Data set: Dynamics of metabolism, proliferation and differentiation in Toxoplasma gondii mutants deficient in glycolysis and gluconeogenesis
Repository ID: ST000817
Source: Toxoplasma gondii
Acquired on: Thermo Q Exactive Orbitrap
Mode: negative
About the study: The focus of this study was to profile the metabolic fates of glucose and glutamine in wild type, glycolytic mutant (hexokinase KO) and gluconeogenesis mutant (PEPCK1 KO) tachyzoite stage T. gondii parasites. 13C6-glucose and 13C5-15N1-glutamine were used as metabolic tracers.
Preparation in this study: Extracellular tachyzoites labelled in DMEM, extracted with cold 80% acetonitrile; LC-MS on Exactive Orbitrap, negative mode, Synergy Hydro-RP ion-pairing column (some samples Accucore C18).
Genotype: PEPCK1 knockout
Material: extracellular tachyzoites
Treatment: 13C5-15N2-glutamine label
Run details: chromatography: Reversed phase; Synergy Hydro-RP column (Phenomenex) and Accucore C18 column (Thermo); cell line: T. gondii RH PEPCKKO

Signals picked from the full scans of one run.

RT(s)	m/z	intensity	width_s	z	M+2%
998	174.886	6.4e4	6	-	-
998	124.000	1.3e5	2	-	-
998	253.144	6.2e4	2	-	-
998	163.039	9.1e4	6	-	-
998	895.948	8.9e4	4	-	-
998	431.193	8.8e4	1	-	-
998	863.565	7.4e4	5	-	-
998	765.505	7.1e4	4	-	-
999	360.268	2.0e5	3	-	-
999	646.331	6.6e4	2	-	-
999	447.219	1.0e5	3	-	-
999	128.034	9.8e4	3	-	-
999	283.192	9.0e4	4	-	-
999	690.604	8.5e4	2	-	-
999	674.429	8.4e4	2	-	-
999	430.974	7.5e4	6	-	-
999	211.061	7.5e4	2	-	-
999	298.247	7.1e4	4	-	-
999	201.149	6.5e4	2	-	-
999	455.251	3.3e5	8	-	-
999	725.425	7.4e4	6	-	-
999	545.971	6.8e4	2	-	-
1000	794.547	6.3e4	2	-	-
1000	243.124	6.2e4	3	-	-
1000	746.506	8.4e4	3	-	-
1000	280.983	1.2e5	5	-	-
1001	111.019	2.8e5	37	-	-
1001	272.231	2.3e5	8	-	-
1001	146.965	2.3e5	11	-	-
1001	151.995	1.2e5	3	-	-
1001	162.981	9.7e4	3	-	-
1001	229.144	9.4e4	2	-	-
1001	287.971	8.2e4	3	-	-
1001	595.967	6.8e4	2	-	-
1001	177.018	6.5e4	5	-	-
1001	130.991	6.0e4	3	-	-
1001	145.922	3.2e5	29	-	-
1001	445.222	2.4e5	6	-	-
1001	117.018	1.5e5	6	-	-
1001	142.928	1.3e5	6	-	-
1001	171.027	1.3e5	6	-	-
1001	994.939	1.2e5	5	-	-
1001	809.507	1.2e5	2	-	-
1001	227.082	1.2e5	8	-	-
1001	154.014	1.2e5	2	-	-
1001	494.262	1.1e5	3	-	-
1001	456.253	1.0e5	3	-	-
1001	330.980	1.0e5	4	-	-
1001	158.900	9.9e4	6	-	-
1001	185.045	8.2e4	3	-	-
1001	695.393	8.1e4	6	-	-
1001	181.013	7.7e4	2	-	-
1001	852.499	6.9e4	4	-	-
1001	138.012	6.5e4	3	-	-
1001	744.394	3.0e5	10	-	-
1001	394.976	2.5e5	56	-	-
1001	137.891	1.7e5	13	-	-
1001	194.988	1.6e5	4	-	-
1001	141.923	1.4e5	4	-	-
1001	172.069	1.3e5	12	-	-
1001	787.525	1.2e5	5	-	-
1001	816.450	1.2e5	8	-	-
1001	292.104	1.2e5	1	-	-
1001	773.370	1.1e5	4	1	-
1001	133.922	1.0e5	4	-	-
1001	641.385	9.6e4	1	-	-
1001	158.081	9.6e4	2	-	-
1001	339.216	7.3e4	3	-	-
1001	111.044	7.0e4	3	-	-
1001	788.494	7.0e4	2	-	-
1001	266.053	6.1e4	6	-	-
1002	847.647	1.0e5	6	-	-
1002	624.954	7.1e4	2	-	-
1002	146.907	6.2e4	4	-	-
1002	823.523	6.4e4	2	-	-
1002	619.375	1.2e5	7	-	-
1002	663.480	9.5e4	1	-	-
1002	693.624	8.7e4	6	-	-
1002	746.397	8.1e4	5	-	-
1002	522.284	6.9e4	3	-	-
1002	396.185	6.5e4	3	-	-
1002	718.361	6.1e4	3	-	-
1003	717.472	1.4e5	11	-	-
1003	295.137	9.6e4	4	-	-
1003	169.025	7.4e4	4	-	-
1003	419.283	2.7e5	4	-	-
1003	202.965	2.5e5	6	-	-
1003	331.249	2.3e5	9	-	-
1003	695.354	2.1e5	7	1	59
1003	666.417	2.0e5	5	1	-
1003	167.836	1.9e5	8	-	-
1003	337.184	1.6e5	7	-	-
1003	171.831	1.4e5	5	-	-
1003	674.951	1.4e5	2	-	-
1003	370.243	1.3e5	3	-	-
1003	346.101	1.2e5	3	-	-
1003	355.159	1.2e5	3	-	-
1003	609.430	1.1e5	4	-	-
1003	681.580	1.1e5	4	-	-
1003	447.219	1.1e5	3	-	-
1003	448.147	1.0e5	3	-	-
1003	495.310	1.0e5	3	-	-
1003	198.897	9.5e4	1	-	-
1003	649.407	9.2e4	4	-	-
1003	490.303	9.1e4	3	-	-
1003	285.207	8.8e4	2	-	-
1003	193.086	8.8e4	4	-	-
1003	329.152	8.8e4	5	-	-
1003	259.065	8.5e4	3	-	-
1003	714.402	8.1e4	2	-	-
1003	566.329	7.8e4	2	-	-
1003	671.415	6.9e4	2	-	-
1003	756.480	6.7e4	2	-	-
1003	682.593	3.5e5	7	1	-
1003	617.377	3.1e5	5	1	-
1003	340.203	2.7e5	17	-	-
1003	473.283	2.7e5	12	-	-
1003	137.966	2.5e5	9	-	-
1003	160.934	2.5e5	4	-	-
1003	113.925	2.5e5	11	-	-
1003	796.512	2.1e5	2	-	-
1003	731.631	1.9e5	6	1	-
1003	691.512	1.9e5	10	-	-
1003	105.959	1.8e5	20	-	-
1003	325.132	1.7e5	3	-	-
1003	692.621	1.6e5	12	-	-
1003	810.528	1.6e5	4	-	-
1003	277.184	1.4e5	8	-	-
1003	706.385	1.3e5	4	1	-
1003	729.616	1.3e5	3	-	-
1003	745.503	1.3e5	10	-	-
1003	785.515	1.2e5	6	-	-
1003	745.557	1.2e5	5	-	-
1003	666.605	1.2e5	8	-	-
1003	691.396	1.1e5	3	-	-
1003	443.259	1.1e5	3	-	-
1003	922.610	1.0e5	5	-	-
1003	246.055	1.0e5	5	-	-
1003	842.468	9.8e4	4	-	-
1003	860.694	9.4e4	4	-	-
1003	378.193	9.3e4	3	-	-
1003	727.367	9.0e4	3	-	-
1003	619.328	8.7e4	3	-	-
1003	277.060	8.4e4	3	-	-
1003	572.482	7.9e4	2	-	-
1003	740.436	7.6e4	5	-	-
1003	677.496	6.4e4	2	-	-
1003	242.176	1.6e5	7	-	-
1003	101.980	1.5e5	7	-	-
1003	139.943	1.2e5	6	-	-
1003	151.995	1.2e5	4	-	-
1003	115.003	6.2e4	5	-	-
1004	895.948	8.2e4	3	-	-
1004	839.486	7.6e4	3	-	-
1004	653.302	6.1e4	4	-	-
1004	648.408	3.0e5	6	-	-
1004	673.429	2.6e5	7	1	-
1004	656.577	2.4e5	6	1	42
1004	921.607	1.9e5	4	-	-
1004	294.180	1.5e5	5	-	-
1004	715.512	1.4e5	14	-	-
1004	196.901	1.3e5	2	-	-
1004	644.396	1.3e5	2	-	-
1004	416.284	1.2e5	5	-	-
1004	396.259	1.1e5	2	-	-
1004	768.510	9.6e4	3	-	-
1004	227.201	9.4e4	3	-	-
1004	381.174	9.0e4	3	-	-
1004	943.204	7.5e4	3	-	-
1004	811.531	7.0e4	4	-	-
1004	407.189	6.3e4	3	-	-
1004	705.383	2.5e5	6	-	-
1004	680.576	2.4e5	6	-	-
1004	117.918	2.0e5	28	-	-
1004	684.590	1.4e5	3	-	-
1004	709.611	1.4e5	4	-	-
1004	213.015	1.3e5	8	-	-
1004	474.286	1.3e5	5	-	-
1004	215.032	1.2e5	3	-	-
1004	705.616	1.2e5	3	-	-
1004	407.300	1.1e5	6	-	-
1004	256.059	9.8e4	6	-	-
1004	830.457	8.4e4	6	-	-
1004	856.608	6.3e4	5	-	-
1004	326.100	6.2e4	2	-	-
1005	124.000	2.2e5	6	-	-
1005	241.108	9.2e4	5	-	-
1005	380.977	8.0e4	6	-	-
1005	111.044	6.7e4	2	-	-
1005	377.086	6.3e4	7	-	-
1005	136.973	1.4e5	9	-	-
1005	184.934	1.3e5	3	-	-
1005	247.810	1.2e5	3	-	-
1005	195.066	1.1e5	2	-	-
1005	164.034	8.8e4	5	-	-
1005	451.292	8.2e4	7	-	-
1005	226.801	8.2e4	3	-	-
1005	151.025	7.7e4	6	-	-
1005	431.193	7.1e4	2	-	-
1005	121.003	2.1e5	55	-	-
